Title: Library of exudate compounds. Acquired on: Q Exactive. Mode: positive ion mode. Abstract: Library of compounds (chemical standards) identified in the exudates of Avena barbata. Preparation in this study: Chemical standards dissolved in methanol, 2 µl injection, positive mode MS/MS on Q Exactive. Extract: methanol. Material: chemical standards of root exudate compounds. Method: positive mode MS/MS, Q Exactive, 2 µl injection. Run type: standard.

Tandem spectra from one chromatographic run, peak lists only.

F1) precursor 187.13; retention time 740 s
peak_mz	I [%]
187.1269	100
88.0224	73
104.9930	73
83.0863	9
142.0689	4

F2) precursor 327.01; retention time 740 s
peak_mz	I [%]
98.9850	100
174.9928	74
251.0009	27
327.0102	5

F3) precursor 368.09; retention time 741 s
peak_mz	I [%]
60.0567	100
59.0615	26
310.0371	10

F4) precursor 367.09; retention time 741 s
peak_mz	I [%]
59.0615	100
60.0567	97
310.0370	13
309.0415	10

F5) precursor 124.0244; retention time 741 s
peak_mz	I [%]
119.0195	100
101.0090	12
120.0203	9
111.0213	3
100.0252	2

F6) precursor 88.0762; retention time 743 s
peak_mz	I [%]
88.0766	100
70.0662	24
72.0818	13
72.0454	8
68.0505	1

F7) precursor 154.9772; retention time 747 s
peak_mz	I [%]
149.9724	100
131.9618	70
95.0612	18
154.9777	9
69.9621	4

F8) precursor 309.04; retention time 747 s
peak_mz	I [%]
60.0567	100
59.0615	79
263.0290	25
262.0325	14
285.0084	6
286.0101	5
166.9755	4
287.0073	4
286.0455	3
64.9784	3

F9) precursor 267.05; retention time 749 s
peak_mz	I [%]
221.0163	100
244.0323	48
261.0311	17
222.0168	14
262.0322	10
245.0335	8
263.0294	7
203.0060	6
239.0266	5
244.9944	3

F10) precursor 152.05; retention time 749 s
peak_mz	I [%]
152.0477	100
59.0741	16
58.0662	10
89.0606	5
59.0502	1
141.0414	1

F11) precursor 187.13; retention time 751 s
peak_mz	I [%]
187.1268	100
88.0224	72
104.9930	71
83.0865	11
105.0488	4
142.0689	4
163.0186	2
181.0290	2
130.9391	2

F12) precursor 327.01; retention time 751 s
peak_mz	I [%]
98.9850	100
174.9928	76
251.0011	31
327.0095	4

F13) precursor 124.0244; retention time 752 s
peak_mz	I [%]
119.0195	100
101.0091	11
120.0204	9
100.0252	3
111.0212	3

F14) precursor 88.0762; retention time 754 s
peak_mz	I [%]
88.0766	100
70.0661	24
72.0818	17
72.0454	6

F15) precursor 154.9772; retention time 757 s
peak_mz	I [%]
149.9724	100
131.9618	67
95.0612	22
154.9780	8
69.9620	5
58.0663	3
109.1021	2
110.9881	2

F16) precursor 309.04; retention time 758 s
peak_mz	I [%]
59.0615	100
60.0567	82
263.0292	18
166.9746	10
285.0093	8
262.0324	8
286.0106	7
64.9784	5
287.0072	4
245.0188	3

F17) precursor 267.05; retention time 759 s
peak_mz	I [%]
221.0163	100
244.0323	48
222.0174	17
261.0312	10
245.0337	8
262.0320	6
244.9943	6
203.0060	5
239.0266	4
250.9886	4

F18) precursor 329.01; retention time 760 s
peak_mz	I [%]
98.9850	100
174.9928	38
176.9897	18
252.9978	15
247.0048	13
104.9930	12
251.0004	7
329.0066	4

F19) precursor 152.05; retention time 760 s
peak_mz	I [%]
152.0477	100
59.0741	14
58.0663	11
89.0605	4
129.9331	2
59.0503	1
50.9104	1

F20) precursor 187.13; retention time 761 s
peak_mz	I [%]
187.1268	100
88.0224	77
104.9930	68
83.0865	10
142.0690	4
105.0486	4
163.0182	2
130.9390	2

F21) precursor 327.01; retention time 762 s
peak_mz	I [%]
98.9850	100
174.9927	71
251.0008	30
327.0093	4

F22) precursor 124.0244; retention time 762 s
peak_mz	I [%]
119.0195	100
101.0090	12
120.0203	9
111.0214	2
100.0252	2

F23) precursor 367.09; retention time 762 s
peak_mz	I [%]
59.0615	100
60.0567	61
309.0413	10
310.0367	8

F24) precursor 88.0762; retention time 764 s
peak_mz	I [%]
88.0766	100
70.0661	22
72.0818	17
72.0454	6

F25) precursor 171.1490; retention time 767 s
peak_mz	I [%]
171.1497	100
89.0718	46
72.0454	20
83.0866	4
125.1078	2
153.0916	2

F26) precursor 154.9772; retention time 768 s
peak_mz	I [%]
149.9724	100
131.9619	60
95.0612	19
154.9778	8
69.9619	5
58.0662	3

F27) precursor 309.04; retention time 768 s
peak_mz	I [%]
59.0615	100
60.0567	64
166.9750	13
263.0289	11
286.0112	6
262.0332	6
285.0094	6
64.9784	5
244.9938	5

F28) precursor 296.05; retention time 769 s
peak_mz	I [%]
184.0199	100
240.0824	60
250.9879	18
88.0767	16
291.9849	12
269.0359	7
273.9737	6
59.0503	4
286.9060	3
88.1098	3

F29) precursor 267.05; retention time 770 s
peak_mz	I [%]
221.0164	100
244.0326	51
222.0177	14
245.0333	9
244.9941	8
261.0309	7
239.0273	5
250.9890	4
203.0065	4
262.0329	4

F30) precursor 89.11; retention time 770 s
peak_mz	I [%]
72.0818	100
72.0454	26
70.0662	24
55.0553	4
73.0852	3
71.0694	2

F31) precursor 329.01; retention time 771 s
peak_mz	I [%]
98.9850	100
174.9928	35
176.9898	17
252.9980	13
247.0047	8
104.9930	8
251.0002	6
283.0001	3
329.0076	3

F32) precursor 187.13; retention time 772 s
peak_mz	I [%]
187.1269	100
88.0224	73
104.9930	62
83.0864	10
142.0689	4
105.0488	3
181.0288	2

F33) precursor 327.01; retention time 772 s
peak_mz	I [%]
98.9849	100
174.9927	70
251.0008	30
327.0091	4

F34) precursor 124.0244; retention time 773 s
peak_mz	I [%]
119.0195	100
101.0091	12
120.0203	8
111.0213	3
100.0251	2

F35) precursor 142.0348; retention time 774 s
peak_mz	I [%]
119.0196	100
142.0355	82
112.0877	39
137.0300	32
85.0770	22
98.0721	13
101.0094	11
120.0200	7
58.0661	6
124.0252	6

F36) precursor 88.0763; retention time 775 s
peak_mz	I [%]
88.0766	100
70.0662	24
72.0818	19
72.0454	7

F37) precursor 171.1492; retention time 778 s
peak_mz	I [%]
171.1499	100
89.0719	50
72.0454	22
83.0866	4

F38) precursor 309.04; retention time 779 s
peak_mz	I [%]
59.0615	100
60.0567	55
166.9750	11
263.0296	9
64.9786	7
262.0335	5
285.0097	3
286.0108	3
244.9937	3
287.0072	3

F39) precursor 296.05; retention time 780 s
peak_mz	I [%]
184.0197	100
240.0828	53
88.0765	21
250.9884	17
269.0364	15
291.9872	5
59.0505	5
177.0694	5
279.9488	4
130.0443	4

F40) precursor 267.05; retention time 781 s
peak_mz	I [%]
221.0164	100
244.0325	49
222.0173	15
245.0341	9
244.9946	8
239.0269	4
261.0321	4
203.0064	4
250.9874	4
64.9784	3

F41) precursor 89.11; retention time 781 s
peak_mz	I [%]
72.0818	100
72.0454	27
70.0662	22
73.0851	3
71.0695	3
55.0553	3

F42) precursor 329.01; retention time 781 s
peak_mz	I [%]
98.9850	100
174.9929	36
176.9899	16
252.9985	15
251.0006	7
247.0054	6
104.9930	5
329.0065	4

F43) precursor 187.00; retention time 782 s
peak_mz	I [%]
88.0225	100
104.9931	79
83.0865	15
105.0488	8
163.0186	7
142.0689	6
181.0294	5

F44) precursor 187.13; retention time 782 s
peak_mz	I [%]
187.1270	100
88.0225	74
104.9931	64
83.0865	9
142.0692	2
105.0489	2
109.1020	2

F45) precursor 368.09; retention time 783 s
peak_mz	I [%]
60.0567	100
59.0615	61
310.0270	10
309.0315	4

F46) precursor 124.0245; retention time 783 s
peak_mz	I [%]
119.0197	100
101.0092	11
120.0205	8
111.0213	3
100.0254	3

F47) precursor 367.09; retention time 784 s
peak_mz	I [%]
59.0615	100
60.0568	40
309.0418	10
310.0370	5

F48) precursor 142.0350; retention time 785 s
peak_mz	I [%]
119.0197	100
142.0355	76
112.0877	45
137.0300	28
85.0770	18
98.0721	13
101.0091	10
120.0204	8
71.0614	5
124.0253	5

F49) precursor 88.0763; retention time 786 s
peak_mz	I [%]
88.0766	100
70.0662	25
72.0818	20
72.0455	7
71.0695	1

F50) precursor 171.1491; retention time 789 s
peak_mz	I [%]
171.1498	100
89.0719	44
72.0455	19
83.0865	5

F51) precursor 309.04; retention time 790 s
peak_mz	I [%]
59.0615	100
60.0567	46
166.9749	12
263.0294	7
64.9785	6
244.9948	5
262.0333	4
286.0104	3
285.0078	3
287.0067	3

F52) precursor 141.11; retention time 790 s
peak_mz	I [%]
141.1140	100
119.0196	51
112.0877	49
85.0770	25
116.9866	16
98.9763	15
134.9970	14
98.0722	14
137.0301	13
101.0090	7

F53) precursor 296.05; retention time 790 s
peak_mz	I [%]
184.0200	100
240.0826	61
88.0767	21
250.9884	21
269.0360	14
249.9750	6
107.9678	4
204.9699	4
253.8334	4
101.0604	4

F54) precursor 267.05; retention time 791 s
peak_mz	I [%]
221.0165	100
244.0327	50
222.0175	14
245.0336	10
244.9946	8
64.9783	5
203.0048	5
239.0262	5
261.0322	4
262.0336	3

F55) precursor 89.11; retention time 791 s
peak_mz	I [%]
72.0818	100
72.0454	28
70.0662	21
55.0554	3
73.0852	3
71.0695	2

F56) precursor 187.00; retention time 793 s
peak_mz	I [%]
88.0225	100
104.9931	80
83.0865	11
181.0297	7
163.0184	6
142.0689	4
105.0490	4

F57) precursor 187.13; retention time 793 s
peak_mz	I [%]
187.1270	100
88.0225	80
104.9931	65
83.0863	9
142.0690	4
105.0487	4
163.0183	3
181.0295	2
130.9387	2

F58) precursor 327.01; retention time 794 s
peak_mz	I [%]
98.9850	100
174.9928	56
251.0009	22
327.0110	3

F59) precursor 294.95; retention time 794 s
peak_mz	I [%]
294.9528	100
184.0191	28
240.0822	22
250.9896	8
157.0510	7
269.0348	6
203.0921	6
88.0770	4
246.2870	4
183.2019	3

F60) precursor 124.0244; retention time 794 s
peak_mz	I [%]
119.0196	100
101.0091	11
120.0204	8
111.0215	3
100.0250	2

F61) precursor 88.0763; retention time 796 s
peak_mz	I [%]
88.0766	100
70.0662	24
72.0818	20
72.0454	7
55.0553	1

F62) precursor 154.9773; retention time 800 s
peak_mz	I [%]
149.9725	100
131.9619	64
95.0611	21
154.9778	11
69.9621	8
58.0662	6
59.0739	4
109.1019	2
71.9414	2

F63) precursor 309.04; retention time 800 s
peak_mz	I [%]
59.0615	100
60.0568	37
166.9749	10
263.0297	6
64.9785	5
244.9953	4
262.0321	4
285.0103	3
286.0103	3

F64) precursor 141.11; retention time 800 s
peak_mz	I [%]
119.0196	100
112.0877	91
85.0770	45
98.0722	29
116.9866	29
98.9762	27
134.9971	26
137.0302	25
101.0092	11
58.0663	10

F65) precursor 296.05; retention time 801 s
peak_mz	I [%]
184.0199	100
240.0829	59
250.9887	22
269.0351	16
88.0766	15
249.9746	4
291.9836	4
126.1017	4
71.9413	4
103.9797	3

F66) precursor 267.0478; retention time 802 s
peak_mz	I [%]
221.0164	100
244.0325	52
222.0179	15
245.0337	9
244.9946	9
239.0270	6
261.0312	5
250.9884	5
64.9785	5
262.0327	4

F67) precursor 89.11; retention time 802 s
peak_mz	I [%]
72.0818	100
72.0455	24
70.0662	20
55.0553	3
73.0851	2
71.0696	2

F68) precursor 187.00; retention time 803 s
peak_mz	I [%]
88.0225	100
104.9931	83
83.0865	14
163.0188	7
181.0291	7
142.0689	5
105.0489	2

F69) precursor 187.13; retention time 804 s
peak_mz	I [%]
187.1270	100
88.0225	76
104.9931	63
83.0866	10
105.0490	4
142.0688	3
163.0182	2

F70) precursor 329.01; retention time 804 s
peak_mz	I [%]
98.9850	100
174.9928	39
176.9896	17
252.9984	13
251.0010	7
104.9932	6
247.0050	4

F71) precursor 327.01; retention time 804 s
peak_mz	I [%]
98.9850	100
174.9928	75
251.0010	30
327.0088	4

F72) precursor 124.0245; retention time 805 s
peak_mz	I [%]
119.0196	100
101.0091	11
120.0205	9
111.0213	3
100.0250	2

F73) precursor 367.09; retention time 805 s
peak_mz	I [%]
59.0615	100
60.0567	30
309.0419	10
310.0367	3

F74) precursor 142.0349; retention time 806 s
peak_mz	I [%]
119.0196	100
142.0355	84
112.0877	55
137.0299	30
85.0770	30
98.0722	15
101.0090	12
120.0207	8
124.0252	7
58.0662	6

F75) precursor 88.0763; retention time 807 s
peak_mz	I [%]
88.0766	100
70.0662	25
72.0818	22
72.0455	7
71.0695	1
55.0553	1

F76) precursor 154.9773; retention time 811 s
peak_mz	I [%]
149.9725	100
131.9619	66
95.0613	20
154.9781	10
69.9620	7
59.0741	3
58.0663	3
95.0866	2
67.0552	2

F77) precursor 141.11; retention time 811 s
peak_mz	I [%]
119.0196	100
112.0877	93
85.0770	55
116.9867	38
98.9762	33
134.9970	33
98.0722	32
137.0301	28
101.0093	12
58.0663	11

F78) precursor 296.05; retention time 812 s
peak_mz	I [%]
184.0199	100
240.0825	51
250.9891	30
88.0766	17
269.0352	16
166.0096	5
101.0598	4
210.2433	4
202.0383	4
59.9552	4

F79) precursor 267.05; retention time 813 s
peak_mz	I [%]
221.0163	100
244.0327	49
222.0177	15
244.9939	9
245.0329	7
64.9785	6
203.0064	5
250.9892	5
261.0312	4
239.0277	3

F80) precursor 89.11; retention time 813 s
peak_mz	I [%]
72.0818	100
72.0454	22
70.0662	21
55.0553	3
71.0695	3
73.0852	3

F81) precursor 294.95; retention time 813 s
peak_mz	I [%]
294.9527	100
184.0200	38
240.0828	19
250.9886	15
269.0342	6
157.0499	5
203.0918	5

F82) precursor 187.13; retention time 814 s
peak_mz	I [%]
187.1270	100
88.0225	75
104.9931	66
83.0864	9
142.0691	4
105.0487	2
181.0292	2
163.0184	2

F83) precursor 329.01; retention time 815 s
peak_mz	I [%]
98.9850	100
174.9928	33
176.9897	17
252.9984	13
251.0008	7
247.0048	5
104.9933	4

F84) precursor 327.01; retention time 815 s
peak_mz	I [%]
98.9850	100
174.9928	66
251.0013	28
327.0100	5

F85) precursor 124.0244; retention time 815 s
peak_mz	I [%]
119.0196	100
101.0091	10
120.0204	9
111.0214	3
100.0251	3

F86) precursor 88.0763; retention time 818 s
peak_mz	I [%]
88.0766	100
70.0662	24
72.0818	20
72.0454	6
71.0695	1

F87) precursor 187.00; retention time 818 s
peak_mz	I [%]
88.0225	100
104.9931	80
83.0865	12
163.0182	12
142.0690	7
105.0489	5
181.0301	5

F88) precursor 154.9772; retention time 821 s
peak_mz	I [%]
149.9725	100
131.9619	55
95.0614	14
154.9779	6
69.9618	5
59.0740	3
58.0662	3
109.1021	2

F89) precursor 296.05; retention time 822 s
peak_mz	I [%]
184.0197	100
240.0824	43
250.9894	29
88.0766	18
269.0349	15
273.9737	4
291.9847	4
54.9799	3
78.1012	3
109.1028	3

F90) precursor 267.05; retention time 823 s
peak_mz	I [%]
221.0164	100
244.0324	43
222.0179	15
244.9939	9
245.0342	7
261.0305	6
250.9878	5
203.0048	5
262.0331	4
64.9784	4

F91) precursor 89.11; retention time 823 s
peak_mz	I [%]
72.0818	100
72.0454	23
70.0662	21
55.0554	3
73.0851	3
71.0694	2

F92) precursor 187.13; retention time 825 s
peak_mz	I [%]
187.1270	100
88.0224	75
104.9931	61
83.0865	9
142.0689	5
105.0488	3
181.0288	2
163.0195	2

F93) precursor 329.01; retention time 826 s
peak_mz	I [%]
98.9850	100
174.9928	38
176.9897	16
252.9983	11
251.0007	7
104.9932	5
247.0049	4
282.9975	2

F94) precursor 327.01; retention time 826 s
peak_mz	I [%]
98.9850	100
174.9928	64
251.0011	28
327.0088	5

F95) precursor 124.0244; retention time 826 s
peak_mz	I [%]
119.0196	100
101.0091	11
120.0204	9
100.0252	3
111.0213	3

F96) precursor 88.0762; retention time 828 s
peak_mz	I [%]
88.0766	100
70.0662	23
72.0818	22
72.0454	6
55.0552	1
71.0694	1

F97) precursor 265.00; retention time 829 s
peak_mz	I [%]
241.9882	100
223.9778	42
256.0042	35
261.0314	19
219.0211	13
242.9987	8
219.1748	4
104.9931	4
107.9678	3
241.9649	3

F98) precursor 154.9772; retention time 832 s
peak_mz	I [%]
149.9726	100
131.9619	63
95.0613	18
154.9776	10
69.9621	6
59.0740	4
109.1019	3
58.0663	3
110.0716	2

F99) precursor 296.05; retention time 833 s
peak_mz	I [%]
184.0200	100
240.0826	61
250.9887	35
269.0344	20
88.0767	14
291.9846	4
232.9638	4
106.0274	4
151.9906	4
246.2741	4

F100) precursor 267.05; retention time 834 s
peak_mz	I [%]
221.0164	100
244.0325	48
222.0173	15
245.0341	8
244.9944	7
250.9887	6
261.0314	6
64.9785	5
98.9851	4
203.0064	4

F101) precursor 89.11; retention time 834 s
peak_mz	I [%]
72.0818	100
72.0454	26
70.0662	19
55.0553	2
73.0851	2

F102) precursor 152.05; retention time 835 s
peak_mz	I [%]
152.0478	100
59.0741	17
58.0663	14
89.0606	5
59.0501	1
63.0245	1
82.9843	1

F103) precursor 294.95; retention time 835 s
peak_mz	I [%]
294.9525	100
184.0195	23
240.0831	13
250.9884	13
157.0507	13
203.0910	5
269.0357	4
88.0766	3
152.1514	3
79.8940	3

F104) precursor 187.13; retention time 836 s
peak_mz	I [%]
187.1270	100
88.0225	73
104.9931	55
83.0864	9
181.0294	3
163.0187	3
142.0691	2

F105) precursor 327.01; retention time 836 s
peak_mz	I [%]
98.9850	100
174.9928	55
251.0011	21

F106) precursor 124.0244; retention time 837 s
peak_mz	I [%]
119.0196	100
101.0091	11
120.0205	9
111.0212	3
100.0251	3

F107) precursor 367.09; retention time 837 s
peak_mz	I [%]
59.0615	100
60.0567	24
309.0417	10
310.0376	3

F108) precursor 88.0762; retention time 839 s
peak_mz	I [%]
88.0766	100
70.0662	25
72.0818	22
72.0454	8

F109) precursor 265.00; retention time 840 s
peak_mz	I [%]
241.9881	100
223.9774	43
256.0036	34
261.0322	19
219.0210	17
242.9977	5
242.0368	4
104.9931	4
219.1754	3
64.9785	3

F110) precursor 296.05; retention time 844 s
peak_mz	I [%]
184.0198	100
240.0831	63
250.9889	39
269.0352	23
88.0768	17
215.1857	5
238.9877	4
284.1622	4
91.0239	4
103.9337	4

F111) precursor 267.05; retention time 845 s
peak_mz	I [%]
221.0163	100
244.0326	50
222.0177	13
245.0333	9
250.9882	8
244.9951	7
64.9784	6
239.0271	5
98.9850	5
203.0059	5

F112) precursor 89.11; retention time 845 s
peak_mz	I [%]
72.0818	100
72.0454	26
70.0661	20
55.0554	3
73.0851	3
71.0695	3

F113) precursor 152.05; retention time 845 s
peak_mz	I [%]
152.0478	100
59.0741	14
58.0661	11
89.0604	3
59.0503	1
129.9335	1

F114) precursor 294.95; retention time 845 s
peak_mz	I [%]
294.9531	100
184.0198	36
240.0818	17
250.9884	15
157.0503	9
269.0348	8
163.9285	5
99.9273	4

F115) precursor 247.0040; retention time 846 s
peak_mz	I [%]
104.9931	100
203.0334	16
164.9795	11
229.1453	8
64.9783	5
83.0864	4
211.1337	3
129.0551	3
147.0658	2

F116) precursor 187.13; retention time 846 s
peak_mz	I [%]
187.1270	100
88.0224	67
104.9931	60
83.0863	10
142.0693	4
163.0184	3
105.0486	2
89.0259	2
130.9395	2
181.0292	2

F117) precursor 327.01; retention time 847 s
peak_mz	I [%]
98.9850	100
174.9928	58
251.0009	21
327.0090	4

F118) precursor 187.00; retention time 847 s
peak_mz	I [%]
88.0225	100
104.9931	79
83.0866	12
163.0183	10
142.0689	8
181.0293	7
105.0489	2
